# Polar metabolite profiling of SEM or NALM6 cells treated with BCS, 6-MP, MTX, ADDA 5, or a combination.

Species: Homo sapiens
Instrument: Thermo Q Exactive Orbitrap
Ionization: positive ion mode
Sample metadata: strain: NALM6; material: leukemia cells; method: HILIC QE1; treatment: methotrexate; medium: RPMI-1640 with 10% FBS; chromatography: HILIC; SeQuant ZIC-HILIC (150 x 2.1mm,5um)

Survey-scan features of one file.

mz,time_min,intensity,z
235.056,9.39,1.4e5,-
208.081,9.39,1.3e5,-
189.050,9.39,1.3e5,-
174.997,9.39,1.3e5,-
209.076,9.39,1.1e5,-
283.078,9.39,1.1e5,-
286.055,9.39,1.0e5,-
317.097,9.39,9.2e4,-
221.055,9.39,9.2e4,-
197.044,9.39,8.0e4,-
291.082,9.41,1.0e6,1
296.097,9.41,9.9e5,1
76.039,9.41,7.3e5,-
386.119,9.41,4.6e5,-
124.049,9.41,3.5e5,-
192.086,9.41,2.7e5,-
356.129,9.41,2.3e5,-
113.042,9.41,2.3e5,-
179.081,9.41,1.7e5,-
189.087,9.41,1.7e5,-
124.098,9.41,1.6e5,-
194.044,9.41,1.4e5,-
151.086,9.41,1.4e5,-
249.119,9.41,1.4e5,-
338.156,9.41,1.1e5,-
249.071,9.41,9.5e4,-
383.093,9.41,7.4e4,-
329.061,9.44,9.0e5,-
266.086,9.44,6.3e5,-
177.065,9.44,4.7e5,-
277.102,9.44,3.8e5,-
428.083,9.44,3.7e5,-
295.113,9.44,3.6e5,-
264.071,9.44,3.6e5,-
206.066,9.44,3.0e5,-
224.076,9.44,2.4e5,-
224.055,9.44,2.3e5,-
403.118,9.44,2.3e5,-
215.102,9.44,2.1e5,-
267.083,9.44,1.7e5,-
361.086,9.44,1.7e5,-
965.098,9.44,1.6e5,-
305.050,9.44,1.6e5,-
290.086,9.44,1.5e5,-
219.056,9.44,1.3e5,-
335.108,9.44,1.3e5,-
187.071,9.44,1.3e5,-
537.191,9.44,1.3e5,-
90.091,9.44,1.2e5,-
141.018,9.44,1.2e5,-
169.060,9.44,1.2e5,-
387.102,9.44,1.1e5,-
315.081,9.44,1.0e5,-
236.124,9.47,5.4e5,-
213.048,9.47,4.6e5,-
285.071,9.47,4.5e5,-
168.029,9.47,4.4e5,-
351.043,9.47,4.3e5,-
354.102,9.47,4.1e5,-
158.044,9.47,4.0e5,-
380.167,9.47,3.7e5,1
368.082,9.47,3.5e5,-
208.045,9.47,2.8e5,-
348.069,9.47,2.7e5,-
186.062,9.47,2.6e5,-
141.040,9.47,2.2e5,-
186.039,9.47,2.2e5,-
254.086,9.47,2.1e5,-
426.123,9.47,1.7e5,-
365.069,9.47,1.6e5,-
262.103,9.47,1.6e5,-
113.034,9.47,1.4e5,-
461.206,9.47,1.4e5,-
182.044,9.47,1.3e5,-
137.046,9.47,1.3e5,-
419.113,9.47,1.2e5,-
277.066,9.47,9.2e4,-
314.134,9.47,8.4e4,-
150.026,9.47,7.7e4,-
757.088,9.49,2.3e5,-
365.118,9.49,1.3e5,-
169.097,9.49,1.3e5,-
387.064,9.49,9.6e4,-
294.115,9.52,1.5e5,-
282.132,9.52,1.1e5,-
426.068,9.52,9.5e4,-
223.071,9.52,9.4e4,-
230.065,9.55,5.5e5,-
197.092,9.55,4.6e5,-
231.011,9.55,4.0e5,-
288.071,9.55,2.4e5,-
448.119,9.55,2.0e5,-
363.054,9.55,2.0e5,-
451.119,9.55,1.6e5,-
444.078,9.55,1.5e5,-
226.055,9.55,1.2e5,-
408.113,9.55,1.1e5,-
205.060,9.55,9.0e4,-
337.087,9.57,9.0e5,1
390.064,9.57,5.7e5,-
209.003,9.57,2.7e5,-
140.034,9.57,2.2e5,-
244.045,9.57,2.1e5,-
355.097,9.57,1.9e5,-
350.119,9.57,1.8e5,-
234.108,9.57,1.8e5,-
171.040,9.57,1.5e5,-
214.118,9.57,1.4e5,-
218.077,9.57,1.4e5,-
353.107,9.57,1.2e5,-
252.993,9.57,1.1e5,-
452.245,9.57,1.1e5,-
210.039,9.57,8.5e4,-
139.074,9.60,1.2e5,-
124.070,9.60,9.1e4,-
345.056,9.66,1.4e5,-
172.133,9.66,8.1e4,-
314.107,9.68,9.0e5,-
444.379,9.68,2.3e5,-
428.384,9.68,1.1e5,-
199.144,9.68,1.1e5,-
531.156,9.68,8.7e4,-
170.117,9.68,6.8e4,-
335.073,9.71,5.8e5,-
371.129,9.71,1.9e5,-
357.055,9.71,1.1e5,-
324.058,9.71,9.4e4,-
393.290,9.71,7.4e4,-
124.093,9.74,6.1e5,-
87.055,9.74,1.2e5,-
139.086,9.74,9.8e4,-
248.087,9.74,8.9e4,-
72.081,9.74,7.9e4,-
310.076,9.76,1.9e5,-
377.082,9.76,1.4e5,-
404.129,9.76,8.6e4,-
378.102,9.76,8.3e4,-
234.077,9.76,7.1e4,-
116.081,9.76,6.1e4,-
130.061,9.76,5.6e4,-
339.103,9.79,8.0e5,1
172.024,9.79,4.6e5,-
280.066,9.79,2.1e5,-
396.198,9.79,2.0e5,-
125.092,9.79,1.6e5,-
184.082,9.79,1.3e5,-
220.092,9.79,1.3e5,-
358.124,9.79,1.1e5,-
332.108,9.79,1.1e5,-
201.050,9.79,1.1e5,-
284.097,9.79,9.3e4,-
548.227,9.79,8.8e4,-
178.159,9.79,8.4e4,-
342.043,9.79,8.3e4,-
348.092,9.79,6.8e4,-
212.103,9.79,5.9e4,-
168.069,9.79,5.7e4,-
364.098,9.82,5.7e5,1
319.076,9.82,5.6e5,-
367.098,9.82,4.8e5,-
230.113,9.82,2.7e5,-
206.113,9.82,2.1e5,-
519.259,9.82,1.7e5,-
306.081,9.82,1.6e5,-
115.123,9.82,1.1e5,-
115.086,9.82,7.8e4,-
394.097,9.82,7.8e4,-
102.066,9.82,7.1e4,-
295.077,9.84,2.1e5,-
403.097,9.84,8.6e4,-
301.066,9.84,8.3e4,-
270.148,9.84,7.7e4,-
229.199,9.84,7.4e4,-
160.096,9.84,7.1e4,-
489.084,9.87,6.3e5,1
126.093,9.87,3.0e5,-
124.097,9.87,2.8e5,-
449.091,9.87,1.4e5,-
360.054,9.87,1.3e5,-
307.077,9.87,1.2e5,-
124.073,9.87,1.1e5,-
302.098,9.87,9.9e4,-
170.081,9.87,9.4e4,-
495.108,9.87,8.7e4,-
522.251,9.87,8.2e4,-
597.999,9.90,7.1e5,-
484.129,9.90,3.3e5,-
117.066,9.90,2.7e5,-
430.108,9.90,1.8e5,-
73.076,9.90,1.7e5,-
124.098,9.90,1.1e5,-
112.087,9.90,1.1e5,-
152.082,9.90,9.3e4,-
84.055,9.90,8.9e4,-
250.055,9.90,8.1e4,-
452.246,9.90,7.7e4,-
234.148,9.90,6.9e4,-
343.147,9.90,6.0e4,-
385.027,9.92,1.6e5,-
599.995,9.92,1.1e5,-
289.066,9.92,1.1e5,-
503.229,9.92,1.1e5,-
391.036,9.92,8.1e4,-
680.479,9.92,6.4e4,-
133.079,9.95,6.4e4,-
228.050,9.98,1.5e5,-
314.134,9.98,6.6e4,-
124.082,10.01,1.0e6,-
518.256,10.01,4.5e5,-
435.219,10.01,3.1e5,-
124.125,10.01,2.7e5,-
124.051,10.01,2.7e5,-
438.220,10.01,2.7e5,-
461.358,10.01,2.1e5,-
599.002,10.01,1.7e5,-
376.134,10.01,1.2e5,-
410.373,10.01,1.1e5,-
140.126,10.01,8.3e4,-
393.102,10.01,6.7e4,-
362.069,10.03,3.6e5,-
412.389,10.03,1.1e5,-
124.101,10.03,8.3e4,-
122.060,10.03,6.4e4,-
124.070,10.06,8.9e4,-
159.149,10.06,6.6e4,-
322.076,10.09,7.1e5,1
437.091,10.09,2.1e5,-
338.071,10.09,2.0e5,-
358.097,10.09,1.0e5,-
213.159,10.09,8.9e4,-
142.061,10.09,8.6e4,-
161.055,10.09,7.7e4,-
118.065,10.09,7.3e4,-
203.102,10.09,5.4e4,-
304.066,10.11,7.7e5,1
389.080,10.11,7.0e5,-
349.087,10.11,6.8e5,1
261.071,10.11,5.7e5,-
331.076,10.11,5.1e5,1
391.097,10.11,3.1e5,-
318.092,10.11,3.0e5,-
346.087,10.11,2.9e5,-
229.045,10.11,2.1e5,-
376.098,10.11,1.1e5,-
406.097,10.11,1.1e5,-
452.103,10.11,1.0e5,-
482.995,10.11,9.7e4,-
222.060,10.11,9.7e4,-
411.124,10.11,9.3e4,-
408.113,10.11,9.2e4,-
135.055,10.11,8.6e4,-
288.082,10.11,8.2e4,-
259.092,10.11,8.1e4,-
238.089,10.11,7.9e4,-
363.103,10.11,7.7e4,-
253.045,10.11,7.5e4,-
308.097,10.14,3.7e5,-
334.076,10.14,2.8e5,-
336.103,10.14,2.5e5,-
274.055,10.14,2.1e5,-
421.108,10.14,1.2e5,-
315.081,10.14,7.6e4,-
97.039,10.14,6.8e4,-
442.063,10.17,3.0e5,-
252.992,10.17,2.8e5,-
366.103,10.17,1.3e5,-
447.018,10.17,9.4e4,-
351.074,10.17,8.7e4,-
184.065,10.17,7.7e4,-
286.055,10.17,7.7e4,-
231.011,10.19,2.8e5,-
403.118,10.19,2.3e5,-
282.082,10.19,1.6e5,-
330.045,10.19,1.4e5,-
381.170,10.19,9.0e4,-
113.034,10.19,7.0e4,-
191.066,10.25,2.8e5,-
277.066,10.25,2.7e5,-
407.129,10.25,1.2e5,-
140.070,10.25,7.0e4,-
112.075,10.25,6.9e4,-
156.138,10.25,6.2e4,-
309.092,10.25,6.1e4,-
289.055,10.25,5.6e4,-
737.993,10.27,9.4e5,1
584.088,10.27,9.1e5,1
422.035,10.27,5.3e5,-
333.092,10.27,2.5e5,-
165.051,10.27,2.0e5,-
589.043,10.27,2.0e5,-
226.055,10.27,1.8e5,-
200.040,10.27,1.7e5,-
759.975,10.27,1.5e5,-
252.071,10.27,1.5e5,-
124.099,10.27,8.7e4,-
241.066,10.27,8.4e4,-
426.991,10.27,7.4e4,-
246.060,10.27,6.2e4,-
97.028,10.27,6.1e4,-
72.081,10.27,5.5e4,-
563.922,10.30,1.2e5,1
166.065,10.30,6.8e4,-
260.185,10.30,6.4e4,-
291.129,10.33,6.2e5,-
589.009,10.33,5.2e5,1
236.124,10.33,3.1e5,-
317.061,10.33,2.3e5,-
546.998,10.33,1.3e5,-
602.948,10.33,1.2e5,-
178.159,10.33,9.1e4,-
627.948,10.36,1.7e5,-
561.921,10.36,1.1e5,-
508.041,10.36,9.2e4,-
284.098,10.36,7.5e4,-
179.045,10.36,6.7e4,-
344.108,10.38,1.9e5,-
207.061,10.38,1.6e5,-
91.050,10.38,8.7e4,-
281.098,10.38,8.5e4,-
403.145,10.41,1.8e5,-
551.952,10.41,1.7e5,-
569.009,10.41,1.4e5,-
164.143,10.41,8.5e4,-
376.087,10.41,7.6e4,-
163.071,10.41,7.4e4,-
545.957,10.41,7.1e4,-
393.113,10.41,6.9e4,-
505.068,10.41,6.6e4,-
113.042,10.41,6.4e4,-
137.059,10.41,6.2e4,-
141.051,10.41,6.1e4,-
330.336,10.41,5.8e4,-
208.060,10.41,5.4e4,-
335.071,10.44,3.2e5,-
272.076,10.44,1.3e5,-
355.097,10.44,1.3e5,-
164.055,10.44,9.6e4,-
177.050,10.46,9.8e4,-
255.100,10.46,6.4e4,-
214.180,10.46,5.9e4,-
309.227,10.46,5.5e4,-
391.043,10.49,2.1e5,-
450.018,10.49,1.0e5,-
441.079,10.49,9.3e4,-
396.998,10.49,6.4e4,-
746.097,10.52,1.6e5,-
382.108,10.52,8.6e4,-
680.478,10.52,6.2e4,-
280.114,10.52,6.1e4,-
285.071,10.52,6.0e4,-
247.056,10.54,5.5e5,-
362.119,10.54,3.3e5,-
251.087,10.54,2.0e5,-
370.097,10.54,1.6e5,-
359.069,10.54,1.6e5,-
109.076,10.54,7.0e4,-
356.081,10.54,6.5e4,-
182.044,10.54,6.4e4,-
483.084,10.54,6.3e4,-
229.199,10.57,7.5e4,-
305.141,10.60,6.4e4,-
164.128,10.60,6.2e4,-
375.114,10.62,6.4e5,1
124.050,10.62,3.0e5,-
208.045,10.62,3.0e5,-
230.027,10.62,2.3e5,-
365.069,10.62,1.9e5,-
334.087,10.62,1.6e5,-
360.113,10.62,1.5e5,-
316.065,10.62,1.1e5,-
470.113,10.62,1.1e5,-
289.066,10.62,1.0e5,-
119.081,10.62,9.6e4,-
168.029,10.62,8.6e4,-
388.048,10.62,8.3e4,-
406.097,10.62,8.2e4,-
307.065,10.62,8.1e4,-
354.227,10.62,8.1e4,-
282.132,10.62,7.5e4,-
160.096,10.62,7.5e4,-
249.071,10.62,6.6e4,-
452.245,10.62,6.4e4,-
274.103,10.62,6.1e4,-
162.039,10.62,5.6e4,-
124.080,10.65,5.1e5,-
206.113,10.65,4.9e5,-
225.071,10.65,2.2e5,-
231.061,10.65,1.2e5,-
356.167,10.65,8.7e4,-
305.097,10.65,8.2e4,-
265.066,10.65,8.0e4,-
161.050,10.65,6.2e4,-
159.149,10.65,6.0e4,-
277.102,10.68,4.7e5,-
451.119,10.68,4.1e5,1
251.027,10.68,1.4e5,-
525.280,10.68,9.1e4,-
548.228,10.68,9.1e4,-
495.109,10.68,8.9e4,-
143.039,10.68,8.3e4,-
